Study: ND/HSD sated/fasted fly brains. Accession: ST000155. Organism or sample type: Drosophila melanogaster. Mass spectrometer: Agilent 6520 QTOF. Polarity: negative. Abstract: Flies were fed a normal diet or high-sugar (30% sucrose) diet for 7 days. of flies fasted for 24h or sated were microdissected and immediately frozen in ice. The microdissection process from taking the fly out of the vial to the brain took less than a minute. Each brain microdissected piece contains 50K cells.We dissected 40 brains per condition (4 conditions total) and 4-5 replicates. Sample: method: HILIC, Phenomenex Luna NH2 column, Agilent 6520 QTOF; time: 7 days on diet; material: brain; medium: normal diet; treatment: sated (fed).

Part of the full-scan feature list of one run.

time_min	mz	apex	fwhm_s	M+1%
12.22	171.028	1.2e3	7	-
12.25	484.666	2.0e3	5	-
12.25	490.683	2.0e3	8	-
12.27	532.708	1.4e3	11	-
12.29	296.925	2.5e3	24	-
12.29	314.810	2.2e3	16	-
12.29	492.681	2.0e3	9	-
12.29	256.929	2.0e3	26	-
12.29	200.888	1.9e3	22	-
12.29	422.932	1.8e3	16	-
12.29	318.802	1.7e3	10	-
12.29	374.765	1.6e3	14	-
12.29	272.877	1.6e3	10	-
12.29	274.878	1.5e3	14	-
12.29	380.925	1.3e3	12	-
12.34	198.892	2.5e3	24	-
12.34	282.891	2.3e3	21	-
12.34	298.922	1.7e3	23	-
12.34	422.988	1.4e3	23	-
12.34	438.882	1.1e3	18	-
12.34	396.811	8.3e2	10	-
12.35	446.974	2.0e3	22	-
12.35	608.983	1.9e3	22	-
12.35	528.897	1.9e3	23	-
12.35	404.970	1.8e3	30	-
12.35	320.890	1.4e3	11	-
12.35	422.850	1.2e3	6	-
12.35	396.887	1.2e3	20	-
12.35	478.808	1.1e3	8	-
12.35	478.893	1.1e3	8	-
12.35	208.932	9.5e2	28	-
12.35	174.935	9.3e2	10	-
12.35	446.813	9.0e2	11	-
12.35	715.024	8.3e2	6	-
12.37	484.895	2.3e3	15	-
12.37	470.942	1.9e3	20	-
12.37	378.932	1.9e3	16	-
12.37	502.854	1.5e3	23	-
12.37	510.932	1.2e3	29	-
12.37	586.937	1.1e3	11	-
